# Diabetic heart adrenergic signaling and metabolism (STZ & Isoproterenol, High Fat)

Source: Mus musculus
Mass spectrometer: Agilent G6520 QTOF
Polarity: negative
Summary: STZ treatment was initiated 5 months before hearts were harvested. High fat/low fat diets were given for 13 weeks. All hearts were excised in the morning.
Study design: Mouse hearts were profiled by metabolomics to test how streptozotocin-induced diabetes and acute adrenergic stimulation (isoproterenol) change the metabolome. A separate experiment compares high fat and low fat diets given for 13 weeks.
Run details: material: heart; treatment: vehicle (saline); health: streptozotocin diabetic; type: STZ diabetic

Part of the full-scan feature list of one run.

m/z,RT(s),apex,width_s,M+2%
626.513,97,7.0e3,37,-
247.035,101,4.9e3,9,37
626.331,113,2.8e4,19,-
554.323,113,1.6e4,18,-
628.516,113,7.3e3,17,-
582.352,113,4.7e3,16,-
628.314,114,2.3e4,15,14
556.309,114,1.3e4,15,-
481.225,114,9.4e3,17,-
409.225,114,6.9e3,17,-
437.241,115,1.1e4,21,54
530.289,115,1.1e4,17,36
552.299,115,8.5e3,20,-
656.541,115,5.3e3,9,-
995.987,116,3.1e4,17,-
602.293,116,2.5e4,22,55
578.318,116,9.9e3,19,81
727.976,116,6.3e3,17,-
598.300,116,6.3e3,17,-
627.515,116,5.2e3,12,-
433.228,116,4.7e3,13,-
480.296,116,4.5e3,21,-
463.292,118,5.5e3,18,-
309.214,120,2.2e4,15,-
327.224,120,1.8e4,15,-
389.248,120,1.4e4,17,-
309.266,120,1.2e4,15,-
590.536,120,7.2e3,16,30
313.089,120,6.6e3,16,-
242.169,120,4.7e3,16,-
413.280,121,3.6e4,18,-
415.289,121,1.9e4,18,-
336.318,121,1.5e4,14,-
303.224,121,1.1e4,14,-
277.114,121,8.7e3,20,-
285.215,121,8.2e3,14,-
331.255,121,6.3e3,15,-
311.229,121,5.2e3,13,-
121.036,122,1.9e4,15,-
329.241,122,1.8e4,14,-
461.280,122,1.5e4,18,-
445.176,122,1.3e4,18,-
281.241,123,2.8e5,13,-
255.225,123,1.2e5,13,-
283.254,123,2.5e4,15,-
654.539,123,1.1e4,16,-
253.210,123,4.8e3,15,-
279.225,124,2.5e5,13,-
59.012,124,2.8e4,18,-
618.567,125,9.1e3,14,25
473.207,125,6.0e3,17,-
405.145,126,1.1e4,13,-
677.521,127,4.1e4,16,-
679.532,127,2.6e4,6,-
223.022,127,1.6e4,10,12
651.506,127,1.5e4,6,-
239.052,127,1.1e4,9,-
165.036,127,1.1e4,9,-
727.532,127,8.4e3,6,-
641.556,127,8.3e3,8,34
297.039,127,7.9e3,8,20
790.520,129,2.9e5,8,14
389.236,129,1.4e4,10,-
793.550,129,8.9e3,9,-
868.541,129,8.0e3,8,68
821.610,129,7.9e3,8,51
848.481,129,7.3e3,7,51
703.490,130,2.8e4,6,50
626.512,130,2.7e4,6,-
391.246,130,1.4e4,25,-
258.067,130,9.8e3,9,36
631.475,130,7.1e3,8,-
393.258,130,5.6e3,10,-
421.132,130,5.1e3,13,41
513.322,130,4.8e3,8,48
655.485,132,1.7e5,10,-
627.463,132,7.3e4,8,52
656.501,132,6.7e4,9,20
659.505,132,4.6e3,6,-
653.476,133,2.9e5,9,-
654.490,133,1.2e5,8,-
670.572,133,1.3e4,16,46
681.505,138,4.0e4,11,-
119.032,138,1.8e4,32,-
709.924,138,5.9e3,15,37
955.950,139,5.2e5,15,33
682.567,139,4.6e4,14,-
684.580,139,4.0e4,15,30
683.548,139,2.5e4,12,-
679.511,139,2.2e4,11,-
658.546,139,1.3e4,4,-
709.532,139,5.2e3,13,-
982.968,140,2.2e4,16,5
614.513,140,1.3e4,11,43
642.544,140,7.9e3,11,44
134.890,140,7.7e3,13,36
707.516,140,4.9e3,14,-
731.518,140,4.9e3,15,-
641.542,140,4.4e3,7,-
441.121,141,3.1e4,9,45
